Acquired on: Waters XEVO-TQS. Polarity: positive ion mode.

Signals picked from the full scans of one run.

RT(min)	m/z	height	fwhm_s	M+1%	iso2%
5.22	104.284	1.3e8	22	-	-
5.22	104.220	1.3e8	22	-	-
5.22	104.156	1.3e8	22	-	-
5.22	104.092	1.3e8	22	-	-
5.22	104.028	1.3e8	22	-	-
5.22	103.964	1.3e8	22	-	-
5.22	103.900	1.3e8	21	-	-
5.22	103.836	1.3e8	21	-	-
5.24	103.772	1.3e8	19	-	-
5.24	104.348	1.3e8	19	-	-
5.27	103.708	1.3e8	19	-	-
5.27	104.412	1.3e8	17	-	-
5.27	104.476	7.2e7	15	-	-
5.27	535.949	2.9e7	13	-	-
5.31	103.644	1.3e8	17	-	-
5.31	103.580	8.8e7	15	-	-
5.31	612.313	2.9e7	14	-	-
5.33	487.685	3.3e7	11	-	-
5.33	832.818	2.9e7	9	-	-
5.35	536.013	2.9e7	21	-	-
5.45	303.644	4.4e7	73	-	-
5.45	536.077	2.8e7	50	-	-
5.45	832.562	2.8e7	9	-	-
5.45	535.885	2.7e7	9	-	-
5.45	832.242	2.7e7	17	-	-
5.46	686.371	3.3e7	95	-	-
5.46	692.323	3.0e7	17	-	-
5.48	535.949	2.9e7	46	-	-
5.50	832.754	2.9e7	41	-	-
5.52	408.693	2.7e7	9	-	-
5.54	409.269	4.0e7	223	-	-
5.54	409.461	3.1e7	23	-	-
5.60	833.010	2.7e7	11	-	-
5.64	831.602	3.0e7	21	-	-
5.64	832.946	3.0e7	94	-	-
5.64	832.562	2.9e7	11	-	-
5.65	832.818	2.8e7	11	-	-
5.67	694.628	3.1e7	61	-	-
5.69	832.882	3.0e7	19	-	-
5.71	240.202	2.8e7	24	-	-
5.71	832.498	2.5e7	11	-	-
5.73	716.006	3.1e7	30	-	-
5.73	515.850	2.7e7	9	-	-
5.81	686.435	3.0e7	15	-	-
5.81	737.257	3.0e7	27	-	-
5.83	459.775	2.7e7	11	-	-
5.84	760.235	2.9e7	86	-	-
5.84	240.394	2.8e7	8	-	-
5.84	832.626	2.6e7	6	-	-
5.90	240.138	3.1e7	19	-	-
5.90	409.461	2.9e7	18	-	-
5.94	535.885	2.8e7	35	-	-
5.94	832.690	2.7e7	13	-	-
5.94	833.010	2.7e7	8	-	-
5.98	736.617	3.0e7	61	-	-
6.00	734.312	3.0e7	6	-	-
6.00	536.077	2.8e7	22	-	-
6.07	737.257	2.8e7	25	-	-
6.11	734.312	3.2e7	25	-	-
6.13	832.242	2.8e7	8	-	-
6.13	832.690	2.8e7	9	-	-
6.15	716.006	3.0e7	6	-	-
6.19	683.426	3.7e7	128	-	-
6.26	715.942	3.1e7	99	-	-
6.30	240.202	2.7e7	9	-	-
6.34	832.882	3.0e7	23	-	-
6.36	409.397	3.7e7	211	-	-
6.42	536.141	2.9e7	9	-	-
6.44	535.949	2.9e7	10	-	-
6.45	715.750	3.5e7	137	-	-
6.47	131.686	5.4e7	46	-	-
6.47	515.850	2.8e7	22	-	-
6.49	132.390	3.3e7	10	-	-
6.49	131.558	3.1e7	5	-	-
6.49	535.885	3.0e7	24	-	-
6.49	832.754	2.9e7	33	-	-
6.51	132.006	6.5e7	31	-	-
6.51	131.814	6.3e7	31	-	-
6.51	131.622	4.5e7	32	-	-
6.51	240.330	2.7e7	13	-	-
6.51	832.690	2.7e7	9	-	-
6.53	132.134	6.7e7	32	-	-
6.53	132.070	6.6e7	32	-	-
6.53	132.198	6.4e7	31	-	-
6.53	131.878	6.1e7	39	-	-
6.53	132.262	6.0e7	32	-	-
6.53	131.750	5.7e7	33	-	-
6.53	132.326	5.2e7	37	-	-
6.55	131.942	6.2e7	33	-	-
6.55	832.946	2.8e7	11	-	-
6.59	409.461	2.9e7	25	-	-
6.61	694.756	2.8e7	7	-	-
6.63	716.006	3.2e7	48	-	-
6.63	535.949	2.8e7	47	-	-
6.66	832.882	3.1e7	22	-	-
6.68	832.818	2.9e7	61	-	-
6.70	487.685	3.0e7	67	-	-
6.72	692.323	3.4e7	110	-	-
6.72	609.433	3.0e7	35	-	-
6.74	535.821	2.8e7	25	-	-
6.76	694.692	2.9e7	30	-	-
6.78	833.074	2.7e7	14	-	-
6.82	240.266	2.7e7	9	-	-
6.83	712.550	2.7e7	18	-	-
6.85	240.330	2.7e7	16	-	-
6.89	832.562	2.8e7	17	-	-
6.89	832.498	2.6e7	19	-	-
6.91	714.406	3.4e7	136	-	-
6.93	362.666	3.3e7	30	-	-
6.93	536.013	3.2e7	131	-	-
6.93	409.461	3.1e7	48	-	-
6.93	138.152	2.7e7	10	-	-
6.95	694.628	2.9e7	33	-	-
6.99	612.313	2.8e7	19	-	-
6.99	515.850	2.7e7	14	-	-
7.01	303.644	4.6e7	64	-	-
7.03	536.077	3.1e7	57	-	-
7.04	536.141	2.9e7	29	-	-
7.06	832.306	2.6e7	9	-	-
7.08	694.820	2.5e7	7	-	-
7.10	408.885	3.8e7	231	-	-
7.10	709.285	3.7e7	91	-	-
7.10	535.693	2.6e7	13	-	-
7.12	240.138	2.9e7	35	-	-
7.16	408.757	3.6e7	151	-	-
7.16	832.882	2.8e7	27	-	-
7.18	409.077	4.4e7	235	-	-
7.18	535.885	2.8e7	27	-	-
7.20	612.313	2.9e7	39	-	-
7.20	712.550	2.9e7	16	-	-
7.20	831.602	2.8e7	24	-	-
7.23	734.312	3.3e7	58	-	-
7.29	694.564	3.5e7	117	-	-
7.33	362.666	2.9e7	14	-	-
7.33	832.498	2.8e7	22	-	-
7.35	409.333	4.2e7	214	-	-
7.35	409.013	4.2e7	228	-	-
7.35	408.821	3.7e7	217	-	-
7.35	535.821	2.7e7	18	-	-
7.37	759.403	3.5e7	215	-	-
7.41	408.949	4.2e7	217	-	-
7.41	832.242	3.0e7	9	-	-
7.43	831.602	2.8e7	30	-	-
7.44	832.562	2.9e7	24	-	-
7.44	832.690	2.9e7	16	-	-
7.46	833.074	2.8e7	24	-	-
7.48	609.433	3.0e7	41	-	-
7.48	240.138	2.9e7	8	-	-
7.50	736.617	3.1e7	77	-	-
7.54	712.550	2.6e7	8	-	-
7.56	832.818	2.9e7	34	-	-
7.56	832.626	2.7e7	18	-	-
7.58	535.949	3.0e7	22	-	-
7.60	240.330	2.8e7	16	-	-
7.62	686.435	3.0e7	37	-	-
7.62	832.242	2.7e7	9	-	-
7.65	737.257	3.0e7	47	-	-
7.65	535.757	2.7e7	5	-	-
7.69	487.685	3.0e7	11	-	-
7.69	409.461	2.7e7	13	-	-
7.69	535.821	2.7e7	10	-	-
7.73	694.756	2.7e7	16	-	-
7.77	715.558	3.3e7	24	-	-
7.77	715.814	3.1e7	10	-	-
7.77	715.622	3.0e7	29	-	-
7.77	716.006	2.9e7	40	-	-
7.77	362.666	2.9e7	23	-	-
7.77	832.754	2.8e7	30	-	-
7.79	714.406	3.0e7	9	-	-
7.82	832.946	3.1e7	48	-	-
7.82	535.885	2.7e7	22	-	-
7.84	240.330	2.8e7	10	-	-
7.90	240.074	3.7e7	13	-	-
7.92	125.988	1.3e8	56	-	-
7.92	126.116	1.3e8	56	-	-
7.92	126.052	1.3e8	54	-	-
7.92	125.924	1.3e8	56	-	-
7.92	125.796	1.3e8	54	-	-
7.92	125.860	1.3e8	55	-	-
7.92	240.010	3.0e7	39	-	-
7.94	126.180	1.3e8	53	-	-
7.94	125.604	1.3e8	49	-	-
7.94	125.668	1.3e8	51	-	-
7.94	125.732	1.3e8	54	-	-
7.94	240.202	3.0e7	40	-	-
7.96	126.244	1.3e8	47	-	-
7.96	98.009	6.4e7	35	-	-
7.96	240.138	3.3e7	21	-	-
7.98	125.540	1.3e8	47	-	-
7.98	214.978	8.1e7	24	-	-
7.98	214.722	8.1e7	23	-	-
7.98	215.106	7.9e7	22	-	-
7.98	214.658	7.7e7	22	-	-
7.98	214.530	6.6e7	22	-	-
7.98	215.170	6.3e7	23	-	-
7.98	97.945	6.1e7	35	-	-
7.98	97.881	5.9e7	34	-	-
7.98	214.466	5.5e7	22	-	-
8.00	125.476	1.3e8	37	-	-
8.00	255.566	1.1e8	24	-	-
